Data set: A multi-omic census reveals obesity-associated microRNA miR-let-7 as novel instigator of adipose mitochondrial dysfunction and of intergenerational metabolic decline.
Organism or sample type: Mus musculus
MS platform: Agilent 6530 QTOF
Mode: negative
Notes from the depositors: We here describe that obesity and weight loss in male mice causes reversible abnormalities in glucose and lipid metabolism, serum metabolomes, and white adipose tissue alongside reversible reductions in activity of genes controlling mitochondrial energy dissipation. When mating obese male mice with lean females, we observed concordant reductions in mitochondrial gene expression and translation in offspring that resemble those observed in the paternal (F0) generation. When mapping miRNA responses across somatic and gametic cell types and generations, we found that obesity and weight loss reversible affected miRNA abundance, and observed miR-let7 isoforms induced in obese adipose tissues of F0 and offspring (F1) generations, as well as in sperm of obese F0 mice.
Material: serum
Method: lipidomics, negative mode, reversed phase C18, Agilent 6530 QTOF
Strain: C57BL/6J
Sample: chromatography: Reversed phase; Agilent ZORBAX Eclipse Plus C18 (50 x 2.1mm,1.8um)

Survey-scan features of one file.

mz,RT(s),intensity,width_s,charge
739.443,167,3.0e3,3,1
327.236,168,2.4e5,5,1
409.238,168,4.3e4,5,1
629.456,168,1.4e4,5,1
491.242,168,9.6e3,5,1
711.459,168,7.3e3,4,1
605.456,168,1.2e4,4,1
687.458,168,6.5e3,4,1
610.410,168,6.0e3,6,1
653.455,168,4.4e3,4,1
283.261,168,4.0e3,4,-
573.244,168,3.1e3,6,1
769.463,168,3.0e3,5,1
385.238,169,4.7e4,5,1
549.244,169,4.0e3,5,1
303.236,169,2.7e5,5,1
467.241,169,1.1e4,5,1
439.219,170,3.8e3,3,-
445.203,171,1.2e4,19,-
762.535,171,6.7e3,5,1
349.239,171,4.6e3,6,1
267.236,172,2.6e4,6,1
489.280,173,6.0e3,31,-
421.159,174,3.1e3,12,-
339.236,178,8.2e4,5,1
605.409,178,3.3e3,5,1
116.975,180,3.0e3,67,-
367.249,180,5.0e3,7,-
341.114,180,3.1e3,26,-
811.677,181,3.8e3,5,-
255.237,181,1.9e6,5,1
337.239,181,3.1e5,5,1
533.456,181,3.7e4,5,1
329.251,181,2.5e4,5,1
697.462,181,1.9e4,5,1
413.225,181,1.6e4,5,1
353.212,181,8.5e3,5,1
691.445,181,8.2e3,5,1
577.230,181,8.0e3,6,1
773.449,181,6.9e3,5,1
855.451,181,5.6e3,5,1
411.254,181,5.0e3,5,-
435.216,181,4.9e3,5,1
609.443,181,4.8e3,4,1
861.470,181,3.6e3,6,1
397.250,181,3.3e3,4,-
351.226,181,3.2e3,5,-
596.366,181,3.1e3,5,-
969.665,181,2.9e3,4,1
1176.234,181,2.9e3,7,1
419.241,182,1.1e5,5,1
615.459,182,3.7e4,5,1
501.244,182,3.3e4,6,1
495.227,182,1.2e4,6,1
779.466,182,8.1e3,5,1
391.210,182,7.5e3,7,1
665.249,182,4.1e3,8,-
893.680,182,4.0e3,5,1
975.683,182,3.4e3,5,1
313.194,182,3.3e3,6,1
1051.668,182,3.1e3,4,1
276.995,182,3.0e3,70,-
583.247,182,1.1e4,7,1
659.233,182,5.6e3,8,-
473.215,182,3.4e3,7,1
387.254,184,6.8e3,6,1
305.251,185,3.9e4,5,1
276.997,185,3.2e3,3,-
588.431,187,4.9e3,10,-
417.321,187,3.1e3,7,1
537.381,188,7.0e3,6,1
590.447,189,1.0e4,10,1
329.251,190,4.0e4,5,1
411.254,190,8.3e3,4,1
559.472,191,3.3e3,7,1
419.246,191,3.3e3,10,-
641.469,191,3.2e3,7,1
366.232,192,1.0e4,6,1
831.496,192,9.2e3,6,1
603.246,192,8.0e3,8,1
825.479,192,6.2e3,5,1
622.383,192,3.7e3,6,-
377.238,192,3.3e3,7,-
281.252,193,2.8e6,5,1
363.255,193,4.4e5,5,1
445.257,193,1.2e5,6,1
667.490,193,5.8e4,5,1
439.240,193,1.7e4,5,1
379.229,193,1.2e4,5,1
609.262,193,1.0e4,8,1
417.226,193,1.0e4,7,1
743.476,193,9.1e3,5,1
889.724,193,7.0e3,5,1
971.727,193,6.8e3,5,1
661.472,193,6.5e3,4,1
393.264,193,6.5e3,7,1
461.233,193,5.0e3,6,1
1053.730,193,4.3e3,5,1
913.499,193,3.6e3,5,1
965.708,193,3.5e3,4,1
1047.712,193,3.2e3,4,1
1129.713,193,3.0e3,5,1
421.214,193,3.0e3,6,1
585.488,193,7.3e4,5,1
527.260,193,3.6e4,6,1
749.493,193,2.3e4,5,1
521.243,193,1.1e4,6,1
907.481,193,4.7e3,5,1
499.226,193,4.4e3,8,1
423.269,193,3.4e3,3,1
685.248,194,4.9e3,8,1
691.266,195,3.5e3,9,1
349.239,195,3.5e3,9,-
764.551,199,3.3e4,5,1
355.267,199,9.1e3,5,1
846.553,199,3.3e3,5,1
445.201,200,1.1e4,5,-
331.267,202,3.7e4,5,1
560.437,202,3.3e4,6,1
269.251,202,2.1e4,10,1
413.271,202,6.0e3,5,1
572.437,202,3.5e3,8,1
351.253,203,3.7e3,11,-
602.447,205,1.8e4,7,1
604.462,206,4.6e4,6,1
307.267,207,2.8e4,6,1
389.277,207,4.4e3,5,-
776.500,209,4.0e3,5,1
574.453,213,1.9e5,7,1
295.267,213,1.0e4,6,1
656.455,213,6.6e3,8,1
586.452,215,8.0e3,10,1
616.463,215,1.2e4,11,1
618.478,217,5.1e4,7,1
604.462,218,1.0e4,6,-
357.282,219,5.7e3,6,1
447.272,223,2.9e4,5,1
523.258,223,3.8e3,5,1
283.268,223,6.2e5,5,1
365.270,223,9.2e4,5,1
529.276,223,1.2e4,5,1
589.519,223,6.4e3,3,1
671.520,223,5.5e3,4,1
441.255,223,4.5e3,6,1
419.242,223,3.7e3,7,-
605.261,223,3.3e3,5,1
611.279,224,5.8e3,6,1
369.303,225,3.0e4,5,1
451.306,225,6.2e3,5,1
333.283,225,3.9e3,7,-
397.302,227,6.5e3,5,1
670.470,231,5.9e3,6,1
588.468,231,1.7e5,6,1
309.283,232,1.2e5,5,1
391.285,232,1.6e4,6,1
473.288,232,5.1e3,6,1
600.468,233,5.4e3,9,1
630.478,234,5.0e3,6,1
603.389,234,7.7e3,5,1
521.386,235,2.4e4,5,1
632.494,235,1.7e4,5,1
359.298,237,3.0e3,5,-
641.410,239,8.7e3,6,1
545.017,239,3.3e3,81,-
551.034,239,3.0e3,52,-
614.483,240,5.0e3,9,1
833.519,244,4.7e4,5,1
297.282,244,5.6e3,8,1
915.521,244,4.0e3,6,1
335.297,246,3.2e3,5,1
857.519,247,1.6e5,5,1
881.518,247,1.5e4,5,1
939.522,247,1.1e4,5,1
1021.524,248,3.3e3,6,1
602.484,249,6.1e4,5,1
759.566,251,1.7e4,6,1
859.532,252,3.2e4,13,1
887.618,253,7.8e3,5,1
745.503,255,9.1e3,6,1
965.538,255,6.2e3,6,1
883.535,256,8.7e4,6,1
907.535,256,3.3e3,6,1
465.310,256,5.6e3,14,1
747.563,257,5.8e3,6,1
861.541,257,4.6e3,10,-
616.499,262,3.4e3,8,1
835.534,263,1.5e4,6,1
871.534,263,1.3e4,6,1
311.298,266,1.7e4,6,1
732.564,267,3.8e4,5,1
768.539,267,5.7e3,6,1
814.565,267,4.3e3,6,-
846.555,267,3.9e3,6,1
815.556,268,3.0e3,6,-
469.031,268,4.5e3,82,-
446.378,271,1.3e4,6,1
788.545,271,7.6e3,7,1
499.173,272,3.0e3,52,-
387.029,272,1.0e4,84,1
445.369,272,4.3e3,7,-
